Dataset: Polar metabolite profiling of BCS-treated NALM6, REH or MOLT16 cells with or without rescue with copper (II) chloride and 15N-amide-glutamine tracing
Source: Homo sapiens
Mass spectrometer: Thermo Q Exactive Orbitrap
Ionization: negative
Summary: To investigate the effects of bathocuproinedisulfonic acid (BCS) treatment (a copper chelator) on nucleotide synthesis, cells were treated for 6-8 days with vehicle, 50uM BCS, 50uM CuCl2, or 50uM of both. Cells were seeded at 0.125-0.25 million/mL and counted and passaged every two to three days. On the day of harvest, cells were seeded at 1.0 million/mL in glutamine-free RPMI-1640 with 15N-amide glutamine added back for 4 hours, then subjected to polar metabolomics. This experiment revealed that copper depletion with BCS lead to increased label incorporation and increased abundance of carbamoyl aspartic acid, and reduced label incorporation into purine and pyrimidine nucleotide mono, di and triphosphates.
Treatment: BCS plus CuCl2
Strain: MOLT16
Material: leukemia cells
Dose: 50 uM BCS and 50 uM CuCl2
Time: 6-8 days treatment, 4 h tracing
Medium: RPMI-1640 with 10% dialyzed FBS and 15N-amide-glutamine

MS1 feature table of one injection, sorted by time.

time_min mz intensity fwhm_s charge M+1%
6.04 257.941 7.2e5 6 - -
6.04 396.934 7.2e5 4 - -
6.04 260.096 5.3e5 4 - -
6.04 310.978 5.1e5 16 - -
6.07 395.995 1.1e6 15 - -
6.07 381.989 6.1e5 8 - -
6.07 395.761 5.6e5 4 - -
6.09 395.941 9.8e5 41 - -
6.09 294.994 3.3e5 6 - -
6.09 277.991 1.4e6 11 - -
6.09 164.019 1.3e6 10 - -
6.11 307.004 1.2e6 4 - -
6.11 126.970 1.1e6 9 - -
6.11 167.989 9.2e5 25 - -
6.11 184.024 8.4e5 7 - -
6.11 261.990 5.6e5 13 - -
6.14 594.979 2.4e6 44 - -
6.14 257.870 2.3e6 6 - -
6.14 367.007 1.9e6 48 - -
6.14 143.000 1.7e6 6 - -
6.14 177.042 1.1e6 7 - -
6.14 139.007 8.0e5 10 - -
6.14 307.126 6.8e5 16 - -
6.14 426.954 6.4e5 4 - -
6.16 307.004 1.1e6 28 - -
6.16 154.998 9.1e5 20 - -
6.16 283.265 5.8e5 9 - -
6.19 152.986 1.4e6 7 - -
6.19 394.916 8.5e5 7 - -
6.19 291.975 4.7e5 6 - -
6.19 76.748 4.5e5 7 - -
6.21 106.997 1.8e6 9 - -
6.21 394.923 1.3e6 20 - -
6.21 395.015 1.0e6 31 - -
6.21 203.084 9.0e5 19 - -
6.21 587.996 7.9e5 54 - -
6.21 258.008 7.1e5 10 - -
6.21 396.934 6.0e5 35 - -
6.21 307.131 5.5e5 12 - -
6.21 395.763 5.1e5 6 - -
6.21 243.991 4.8e5 16 - -
6.24 152.986 1.2e6 6 - -
6.24 83.014 1.0e6 28 - -
6.24 243.986 9.0e5 4 - -
6.24 138.993 8.1e5 10 - -
6.24 286.920 8.0e5 15 - -
6.24 154.059 7.6e5 17 - -
6.24 373.023 6.0e5 6 - -
6.24 426.954 3.8e5 4 - -
6.24 260.095 3.7e5 9 - -
6.26 102.020 1.7e6 32 - -
6.26 215.988 7.0e5 6 - -
6.26 139.031 6.0e5 9 - -
6.26 242.177 3.7e5 6 - -
6.26 259.966 3.1e5 6 - -
6.28 390.038 1.3e6 26 - -
6.28 347.027 1.4e6 10 - -
6.28 257.960 9.4e5 3 - -
6.28 383.047 5.7e5 10 - -
6.28 364.053 5.6e5 10 - -
6.28 338.959 5.1e5 9 - -
6.28 200.014 4.8e5 10 - -
6.28 399.960 3.9e5 4 - -
6.28 261.062 3.5e5 6 - -
6.28 241.975 3.0e5 6 - -
6.31 94.996 1.1e6 12 - -
6.31 71.014 1.0e6 25 - -
6.31 153.990 7.5e5 9 - -
6.31 262.983 7.1e5 4 - -
6.31 226.997 5.2e5 7 - -
6.31 408.047 4.9e5 17 - -
6.31 588.990 4.7e5 7 - -
6.31 337.014 3.7e5 9 - -
6.33 230.009 8.6e5 7 - -
6.33 182.996 8.4e5 12 - -
6.33 198.003 6.5e5 17 - -
6.33 593.983 6.4e5 16 - -
6.33 188.985 5.5e5 6 - -
6.33 257.952 5.2e5 13 - -
6.33 260.094 3.0e5 6 - -
6.36 106.997 1.2e6 7 - -
6.36 595.983 6.3e5 28 - -
6.36 108.005 5.7e5 7 - -
6.36 394.885 4.5e5 12 - -
6.36 537.011 4.4e5 7 - -
6.36 309.994 4.2e5 7 - -
6.36 305.979 3.1e5 6 - -
6.38 395.947 7.4e5 38 - -
6.38 395.023 5.1e5 19 - -
6.38 257.956 3.6e5 6 - -
6.38 260.969 3.4e5 10 - -
6.38 130.024 1.2e6 28 - -
6.38 625.950 8.9e5 66 - -
6.38 292.966 2.8e5 12 - -
6.40 409.044 2.2e6 15 - -
6.40 394.916 8.6e5 7 - -
6.40 145.016 2.2e6 38 - -
6.40 257.870 1.7e6 7 - -
6.40 392.037 8.2e5 15 - -
6.40 395.995 8.0e5 26 - -
6.40 426.954 6.4e5 12 - -
6.40 168.047 6.1e5 7 - -
6.40 383.047 5.3e5 12 - -
6.40 776.959 5.2e5 10 - -
6.40 183.989 4.4e5 9 - -
6.40 307.126 3.9e5 6 - -
6.45 306.967 1.1e6 16 - -
6.45 273.006 6.6e5 6 - -
6.45 124.988 5.7e5 12 - -
6.45 230.996 4.8e5 6 - -
6.45 196.042 4.3e5 6 - -
6.45 410.046 4.1e5 9 - -
6.47 394.751 1.8e6 5 - -
6.48 814.919 7.5e5 39 - -
6.48 242.177 4.4e5 10 - -
6.48 234.035 4.2e5 7 - -
6.48 233.977 2.8e5 10 - -
6.50 106.997 7.8e5 6 - -
6.50 337.014 4.3e5 44 - -
6.50 98.994 2.7e5 6 - -
6.52 307.129 3.5e5 9 - -
6.53 395.173 2.1e6 9 - -
6.53 154.964 1.2e6 15 - -
6.53 394.764 1.1e6 6 - -
6.53 157.125 4.9e5 16 - -
6.53 368.010 3.7e5 10 - -
6.53 288.918 2.5e5 15 - -
6.55 458.904 3.5e5 6 - -
6.55 351.012 1.6e6 82 - -
6.55 182.996 5.4e5 25 - -
6.55 197.978 5.3e5 6 - -
6.55 192.025 4.5e5 10 - -
6.55 200.999 4.4e5 115 - -
6.55 395.030 4.1e5 19 - -
6.55 246.985 3.8e5 4 - -
6.55 111.996 3.5e5 9 - -
6.55 310.978 3.4e5 12 - -
6.55 84.332 3.1e5 10 - -
6.55 394.893 3.0e5 11 - -
6.55 226.997 2.5e5 5 - -
6.57 394.923 9.3e5 10 - -
6.57 761.968 6.5e5 38 - -
6.57 123.996 4.6e5 6 - -
6.57 258.008 3.1e5 7 - -
6.59 417.950 1.8e5 6 - -
6.60 270.043 7.7e5 31 - -
6.60 246.024 5.3e5 6 - -
6.60 245.031 3.0e5 6 - -
6.60 245.972 3.0e5 28 - -
6.62 257.872 8.1e5 5 - -
6.62 307.004 6.5e5 10 - -
6.62 395.047 5.5e5 9 - -
6.62 167.989 4.2e5 16 - -
6.62 84.332 4.0e5 9 - -
6.62 306.842 3.4e5 7 - -
6.62 153.947 1.9e5 6 - -
6.64 394.758 1.8e6 9 1 15
6.65 201.003 4.0e5 6 - -
6.65 88.107 3.8e5 13 - -
6.65 394.886 2.4e5 6 - -
6.65 154.983 2.4e5 22 - -
6.65 207.052 2.3e5 9 - -
6.65 259.999 1.7e5 6 - -
6.65 260.970 1.4e5 4 - -
6.67 258.089 5.6e5 6 - -
6.67 291.975 3.9e5 11 - -
6.67 98.994 2.2e5 12 - -
6.67 399.960 2.2e5 6 - -
6.67 76.748 2.0e5 12 - -
6.69 306.968 4.2e5 12 - -
6.70 395.173 1.7e6 5 1 17
6.70 394.923 7.7e5 7 - -
6.70 258.094 6.1e5 12 - -
6.70 395.015 5.3e5 9 - -
6.70 153.990 4.0e5 9 - -
6.70 626.953 3.0e5 13 - -
6.70 130.016 3.0e5 9 - -
6.70 277.944 1.6e5 7 - -
6.72 316.040 5.0e5 33 - -
6.72 257.874 4.8e5 5 - -
6.72 306.845 2.5e5 7 - -
6.72 395.762 2.5e5 6 - -
6.72 233.978 2.4e5 3 - -
6.72 295.885 1.4e5 7 - -
6.74 310.978 2.1e5 13 - -
6.74 139.025 3.5e5 28 - -
6.74 129.032 2.4e5 6 - -
6.74 605.004 1.8e5 18 - -
6.74 247.012 1.5e5 3 - -
6.76 395.164 2.7e5 6 - -
6.77 336.021 7.3e5 22 - -
6.77 183.989 3.2e5 9 - -
6.77 472.944 2.8e5 19 - -
6.77 394.893 1.6e5 10 - -
6.79 394.764 1.0e6 9 - -
6.79 760.965 1.9e6 48 - -
6.79 395.178 1.2e6 8 1 17
6.79 84.333 4.7e5 7 - -
6.79 307.004 4.3e5 6 - -
6.79 122.026 4.0e5 13 - -
6.79 178.993 3.2e5 22 - -
6.79 84.444 1.7e5 7 - -
6.82 813.924 1.2e6 35 - -
6.82 394.752 1.1e6 4 - -
6.82 154.986 6.5e5 9 - -
6.82 408.060 4.9e5 4 - -
6.82 258.090 4.9e5 6 - -
6.82 257.870 4.4e5 3 - -
6.82 154.998 2.4e5 7 - -
6.82 137.037 1.7e5 10 - -
6.84 834.903 5.4e5 29 - -
6.86 246.019 3.0e5 38 - -
6.87 436.046 5.5e5 46 1 23
6.87 352.016 2.4e5 34 - -
6.87 199.023 1.9e5 16 - -
6.87 368.010 1.6e5 15 - -
6.87 88.988 1.5e5 21 - -
6.87 183.000 1.5e5 6 - -
6.89 84.333 4.6e5 16 - -
6.89 115.078 2.0e5 22 - -
6.89 170.021 1.7e5 16 - -
6.89 395.046 1.7e5 4 - -
6.92 112.990 1.0e6 10 - -
6.92 123.011 2.8e5 31 - -
6.92 154.997 1.7e5 7 - -
6.94 99.009 1.8e6 18 - -
6.94 277.010 1.1e6 33 - -
6.94 608.975 2.5e5 22 - -
6.94 776.959 2.0e5 9 - -
6.94 762.965 1.9e5 10 - -
6.94 139.007 1.5e5 12 - -
6.94 835.904 1.4e5 9 - -
6.96 153.993 3.8e5 6 - -
6.96 136.042 1.9e5 19 - -
6.96 159.016 1.7e5 16 - -
6.96 363.018 1.7e5 18 - -
6.96 108.005 1.7e5 9 - -
6.96 192.032 1.5e5 16 - -
6.98 303.975 1.7e6 3 - -
6.98 408.060 1.1e6 4 - -
6.98 363.038 8.7e5 3 - -
6.98 394.763 8.6e5 11 1 19
6.98 408.047 8.2e5 3 - -
6.98 390.038 5.9e5 3 - -
6.98 233.982 5.8e5 3 - -
6.98 390.051 3.8e5 4 - -
6.98 245.982 3.4e5 3 - -
6.98 258.978 2.6e5 5 - -
6.98 307.001 2.6e5 7 - -
6.98 257.874 2.5e5 3 - -
6.98 289.038 2.2e5 4 - -
6.98 595.982 1.9e5 6 - -
6.98 277.944 1.9e5 3 - -
6.98 301.012 1.9e5 4 - -
6.98 349.015 1.5e5 10 - -
6.98 306.845 1.5e5 4 - -
6.98 258.062 1.4e5 9 - -
6.99 187.023 5.2e5 29 - -
6.99 782.947 2.0e5 16 - -
6.99 83.025 1.7e5 12 - -
6.99 207.025 1.7e5 9 - -
7.01 147.032 2.2e6 7 - -
7.01 727.998 8.7e5 19 - -
7.01 121.031 4.8e5 85 - -
7.01 213.983 4.4e5 40 - -
7.01 261.011 2.2e5 34 - -
7.01 106.997 2.2e5 6 - -
7.04 217.021 1.7e6 42 - -
7.04 226.998 4.7e5 16 - -
7.04 729.996 1.7e5 12 - -
7.04 201.983 1.6e5 18 - -
7.04 218.029 1.5e5 6 - -
7.06 537.011 1.2e6 13 - -
7.06 780.949 7.9e5 22 1 33
7.06 75.009 7.3e5 16 - -
7.06 122.026 2.5e5 7 - -
7.06 364.053 1.7e5 18 - -
7.06 577.004 1.7e5 16 - -
7.06 554.009 1.6e5 20 - -
7.06 142.016 1.6e5 15 - -
7.09 728.994 4.7e5 21 - -
7.09 218.025 2.1e5 9 - -
7.11 538.014 2.7e5 25 - -
7.11 802.931 2.5e5 16 - -
7.11 748.977 2.4e5 15 - -
7.11 110.026 2.2e5 12 - -
7.14 122.087 1.0e6 20 - -
7.14 156.014 2.1e5 21 - -
7.14 207.052 1.9e5 21 - -
7.14 116.037 1.9e5 9 - -
7.14 86.025 1.5e5 9 - -
7.16 116.073 1.3e6 23 - -
7.16 553.006 6.9e5 20 - -
7.16 434.128 1.5e5 6 - -
7.16 527.026 1.4e5 13 - -
7.18 337.042 1.0e6 11 1 11
7.18 384.976 6.2e5 17 - -
7.18 254.016 4.7e5 10 - -
7.18 75.009 1.5e6 7 - -
7.18 122.026 2.1e5 6 - -
7.20 395.941 5.0e5 6 - -
7.20 594.980 4.1e5 3 - -
7.20 432.921 2.2e5 6 - -
7.21 261.981 2.4e6 3 - -
7.21 416.948 2.4e6 3 1 10
7.21 232.975 2.3e6 3 - -
7.21 394.755 2.2e6 4 1 17
7.21 233.982 2.1e6 3 - -
7.21 227.006 1.7e6 3 - -
7.21 140.983 1.6e6 6 - -
7.21 242.983 1.4e6 3 - -
7.21 151.982 1.3e6 6 - -
7.21 395.169 1.2e6 3 - -
7.21 398.956 1.2e6 3 - -
7.21 154.964 1.2e6 6 - -
7.21 193.009 8.4e5 6 - -
7.21 395.995 7.9e5 3 - -
7.21 185.970 7.5e5 6 - -
7.21 584.977 6.7e5 3 - -
7.21 168.985 6.6e5 6 - -
7.21 372.958 6.5e5 3 - -
7.21 625.950 5.2e5 3 - -
7.21 141.019 5.2e5 13 - -
7.21 148.996 4.8e5 6 - -
7.21 108.005 4.4e5 7 - -
7.21 408.060 4.2e5 3 - -
7.21 321.985 4.1e5 3 - -
7.21 167.990 4.0e5 6 - -
7.21 408.048 3.9e5 3 - -
7.21 828.895 3.6e5 4 - -
7.21 381.049 2.4e5 6 - -
7.21 476.957 2.4e5 3 - -
7.21 198.987 2.1e5 6 - -
7.21 410.960 2.1e5 4 - -
7.21 815.920 2.0e5 4 - -
7.21 568.982 1.9e5 9 - -
7.21 199.172 1.9e5 21 - -
7.21 243.991 1.7e5 3 - -
7.21 199.992 1.7e5 22 - -
7.23 201.027 8.4e5 16 - -
7.23 335.044 2.7e5 7 - -
7.23 669.047 1.7e5 7 - -
7.26 163.026 2.4e6 20 - -
7.26 323.063 2.0e6 10 1 14
7.26 555.021 2.0e6 8 1 22
7.26 362.043 6.9e5 10 - -
7.26 728.993 6.3e5 6 - -
7.26 291.037 5.0e5 13 - -
7.26 213.089 4.8e5 18 - -
7.26 782.947 4.2e5 7 - -
7.26 189.005 3.9e5 9 - -
7.26 133.042 3.2e5 10 - -
7.26 291.054 3.2e5 7 - -
7.26 386.974 3.1e5 10 - -
7.26 384.962 2.4e5 16 - -
7.26 129.057 2.2e5 26 - -
7.26 463.086 2.1e5 7 - -
7.26 285.074 2.0e5 12 - -
7.26 362.055 1.8e5 12 - -
7.26 639.072 1.5e5 7 - -
7.26 637.076 1.4e5 6 - -
7.26 477.101 1.4e5 6 - -
7.28 378.989 5.9e5 9 1 13
7.28 395.179 2.4e5 3 - -
7.28 246.031 2.2e5 7 - -
7.28 381.032 2.2e5 13 - -
7.28 539.009 1.5e5 7 - -
7.28 146.047 1.6e6 10 - -
7.28 247.028 1.2e6 7 - -
7.28 71.014 1.1e6 6 - -
7.28 203.038 8.4e5 6 - -
7.28 83.014 7.5e5 22 - -
7.28 390.050 6.4e5 10 - -
7.28 116.037 5.0e5 12 - -
7.28 413.085 4.5e5 13 1 20
7.28 730.990 3.7e5 7 - -
7.28 288.976 3.5e5 9 - -
7.28 389.054 3.4e5 7 - -
7.28 271.058 3.2e5 11 - -
7.28 394.761 3.1e5 6 - -
7.28 774.961 2.6e5 6 - -
7.28 311.053 2.4e5 6 - -
7.28 72.993 2.4e5 29 - -
7.28 232.007 2.3e5 11 - -
7.28 417.049 2.2e5 9 - -
7.28 359.003 2.2e5 7 - -
7.28 389.013 2.1e5 4 - -
7.28 221.031 1.9e5 11 - -
7.28 571.017 1.8e5 7 - -
7.28 425.989 1.8e5 6 - -
7.28 327.084 1.6e5 7 - -
7.28 341.100 1.5e5 12 - -
7.28 247.064 1.5e5 6 - -
7.30 231.052 9.0e5 13 - -
7.30 452.042 5.9e5 10 1 26
7.30 301.068 3.6e5 10 - -
7.30 465.101 3.1e5 10 - -
7.30 322.998 2.8e5 9 - -
7.30 523.133 2.6e5 9 - -
7.30 513.046 2.3e5 9 - -
